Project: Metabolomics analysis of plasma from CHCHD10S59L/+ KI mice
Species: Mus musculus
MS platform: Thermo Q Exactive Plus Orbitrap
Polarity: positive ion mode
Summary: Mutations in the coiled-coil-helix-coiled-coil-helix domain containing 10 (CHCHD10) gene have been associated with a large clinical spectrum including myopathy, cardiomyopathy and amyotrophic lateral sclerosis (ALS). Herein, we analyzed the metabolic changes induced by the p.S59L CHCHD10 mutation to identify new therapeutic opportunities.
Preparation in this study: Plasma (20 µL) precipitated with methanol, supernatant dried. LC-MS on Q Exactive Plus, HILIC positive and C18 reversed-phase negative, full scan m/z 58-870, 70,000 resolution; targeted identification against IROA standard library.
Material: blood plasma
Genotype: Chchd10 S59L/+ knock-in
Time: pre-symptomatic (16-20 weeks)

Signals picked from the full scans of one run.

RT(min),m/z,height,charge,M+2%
4.48,293.223,3.1e5,1,-
4.49,243.171,5.6e5,1,-
4.50,342.140,3.7e5,1,-
4.50,383.255,4.9e5,1,-
4.52,387.221,3.4e5,1,38
4.52,348.265,1.1e6,1,-
4.54,305.132,4.8e5,-,-
4.55,464.259,5.1e5,-,-
4.55,390.222,3.7e5,1,-
4.56,351.138,2.2e6,1,-
4.56,72.082,5.8e5,-,-
4.57,293.132,2.7e5,-,-
4.58,379.216,4.8e5,-,-
4.60,454.390,5.9e5,1,-
4.61,72.082,5.9e5,-,-
4.62,60.045,5.1e5,-,-
4.64,448.343,4.4e5,1,-
4.64,520.334,3.6e5,1,-
4.64,460.228,2.8e5,-,-
4.64,60.057,7.2e5,-,-
4.64,376.052,5.2e5,-,-
4.65,127.026,1.5e6,-,-
4.65,167.049,1.2e6,1,5
4.65,501.067,1.1e6,1,17
4.65,751.098,4.6e5,1,25
4.65,108.012,2.0e6,-,-
4.65,626.082,9.0e5,1,26
4.67,127.022,5.7e5,-,-
4.67,273.262,3.4e5,-,-
4.68,142.087,4.2e5,-,-
4.68,127.039,3.6e5,-,-
4.68,303.072,5.7e5,-,-
4.69,272.259,1.9e6,-,-
4.69,168.044,3.3e5,-,-
4.70,773.080,2.9e5,1,-
4.71,421.180,8.9e5,1,6
4.71,615.359,5.7e5,1,-
4.71,308.183,3.3e5,-,-
4.71,98.072,4.2e5,-,-
4.72,342.140,3.2e5,-,-
4.72,444.233,2.8e5,-,-
4.77,124.087,5.2e5,1,-
4.78,429.378,8.9e5,-,-
4.80,446.248,1.5e6,1,-
4.80,305.132,5.5e5,1,-
4.80,170.118,5.3e5,1,-
4.80,333.164,4.6e5,1,-
4.80,319.148,3.5e5,-,-
4.80,325.249,3.4e5,1,-
4.80,114.067,1.5e6,1,-
4.80,375.211,3.6e5,1,-
4.80,333.127,2.8e5,-,-
4.81,418.217,1.5e6,1,3
4.81,364.122,3.3e5,-,-
4.82,342.140,1.2e6,1,-
4.83,418.158,3.9e5,-,-
4.84,414.222,2.8e5,-,-
4.84,464.259,6.3e5,1,-
4.85,118.123,3.5e5,-,-
4.87,88.076,2.0e6,-,-
4.87,156.102,5.4e5,-,-
4.88,70.066,2.0e6,1,-
4.88,201.087,5.4e5,1,-
4.88,112.087,1.1e6,-,-
4.88,218.114,7.7e5,1,-
4.88,159.077,2.8e5,-,-
4.89,446.248,7.7e5,-,-
4.89,330.203,2.7e5,-,-
4.91,407.221,3.9e5,-,-
4.92,305.133,2.8e5,-,-
4.93,215.212,4.5e5,-,-
4.94,406.217,1.6e6,-,-
4.94,114.055,3.3e5,-,-
4.95,112.076,5.4e5,-,-
4.95,377.154,3.0e5,-,-
4.96,102.092,6.4e5,-,-
4.96,380.174,3.2e5,1,-
4.97,74.061,6.0e5,-,-
4.98,403.169,3.4e5,1,-
4.98,446.248,1.3e6,-,-
4.98,319.148,4.2e5,-,-
4.99,114.067,1.9e6,1,-
4.99,170.118,1.0e6,-,-
4.99,305.133,6.9e5,-,-
4.99,375.211,6.7e5,-,-
4.99,102.092,6.7e5,-,-
4.99,325.249,5.7e5,1,-
4.99,333.164,5.5e5,-,-
4.99,330.203,5.4e5,-,-
4.99,210.161,4.2e5,-,-
4.99,188.128,3.5e5,-,-
5.00,174.149,2.8e5,-,-
5.00,114.092,6.0e5,-,-
5.00,545.353,4.7e5,1,-
5.01,398.328,1.2e6,1,-
5.03,126.022,7.0e5,-,-
5.03,305.133,4.0e5,-,-
5.04,418.158,4.5e5,-,-
5.04,140.082,4.3e5,-,-
5.04,216.069,4.0e5,-,-
5.04,209.096,3.2e5,-,-
5.05,70.066,4.7e5,-,-
5.10,220.130,3.8e5,-,-
5.11,699.374,5.1e5,1,-
5.12,446.248,4.3e5,-,-
5.13,404.201,7.5e5,-,-
5.14,175.072,2.9e5,-,-
5.14,396.312,5.9e5,-,-
5.15,111.056,9.4e5,-,-
5.15,242.175,2.9e5,-,-
5.17,289.101,1.0e6,-,-
5.17,439.343,5.2e5,1,-
5.17,460.228,3.0e5,-,-
5.22,370.296,1.6e6,1,-
5.22,349.213,4.2e5,1,-
5.23,358.296,2.7e5,1,-
5.24,188.128,4.2e5,-,-
5.26,564.360,2.7e5,-,-
5.27,99.092,2.7e5,-,-
5.29,372.312,2.0e6,1,3
5.29,192.160,1.8e6,1,-
5.31,275.143,4.6e5,-,-
5.32,446.248,4.0e5,-,-
5.32,102.128,9.1e5,-,-
5.34,346.223,5.9e5,1,-
5.35,116.082,2.7e5,-,-
5.37,111.056,4.8e5,-,-
5.38,368.280,4.1e5,1,-
5.38,297.181,4.0e5,-,-
5.38,211.119,2.7e5,-,-
5.41,162.076,1.5e6,1,-
5.41,364.122,4.0e5,1,-
5.41,146.093,1.7e6,1,-
5.41,342.140,1.6e6,1,3
5.42,293.132,6.2e5,-,-
5.45,365.106,3.7e5,1,-
5.49,267.117,7.1e5,1,6
5.50,134.118,4.2e5,1,-
5.50,202.180,3.4e5,1,-
5.54,154.061,2.8e5,-,-
5.56,125.071,4.0e5,-,-
5.56,143.082,3.8e5,-,-
5.56,330.203,3.6e5,1,-
5.56,185.092,2.8e5,-,-
5.56,153.066,2.7e5,-,-
5.57,203.103,3.8e5,-,-
5.57,494.813,3.2e5,1,-
5.57,171.077,3.2e5,-,-
5.57,189.087,4.2e5,-,-
5.58,342.140,8.6e5,1,-
5.58,321.218,4.8e5,1,-
5.58,86.061,6.0e5,-,-
5.59,223.989,5.8e5,-,-
5.59,170.118,6.2e5,1,-
5.59,86.097,5.4e5,-,-
5.60,113.071,3.1e5,-,-
5.60,144.982,3.1e5,-,-
5.61,344.280,7.5e5,1,-
5.61,333.164,3.2e5,-,-
5.61,446.248,3.1e5,-,-
5.64,124.087,4.5e5,1,-
5.65,167.093,1.3e6,1,-
5.65,74.061,6.4e5,-,-
5.67,130.159,5.4e5,-,-
5.71,315.229,4.8e5,-,-
5.73,120.102,3.9e5,-,-
5.74,187.181,3.4e5,1,-
5.74,215.176,6.1e5,1,-
5.76,559.332,1.7e6,1,7
5.76,375.211,4.0e5,1,-
5.76,446.248,3.6e5,1,-
5.78,287.233,4.0e5,1,-
5.78,234.124,3.1e5,-,-
5.78,210.160,2.8e5,-,-
5.83,335.197,5.8e5,1,-
5.83,187.072,3.4e5,-,-
5.85,115.123,2.8e5,-,-
5.87,456.333,3.7e5,1,-
5.89,112.076,6.4e5,-,-
5.89,374.208,2.9e5,-,-
5.90,143.073,3.4e5,-,-
5.90,237.087,2.8e5,-,-
5.91,61.040,7.8e5,-,-
5.91,191.107,6.3e5,-,-
5.91,330.203,3.6e5,1,-
5.91,577.412,3.6e5,1,-
5.91,115.054,3.4e5,-,-
5.91,132.081,1.5e6,1,-
5.91,226.144,9.6e5,-,-
5.91,158.118,4.7e5,-,-
5.91,142.065,2.9e5,-,-
5.91,106.087,1.8e6,-,-
5.91,117.057,3.8e5,-,-
5.91,59.061,3.6e5,-,-
5.91,494.812,3.4e5,-,-
5.92,170.060,1.2e6,1,-
5.92,243.053,7.3e5,-,-
5.92,112.076,5.8e5,-,-
5.92,157.076,4.3e5,-,-
5.92,189.087,3.3e5,-,-
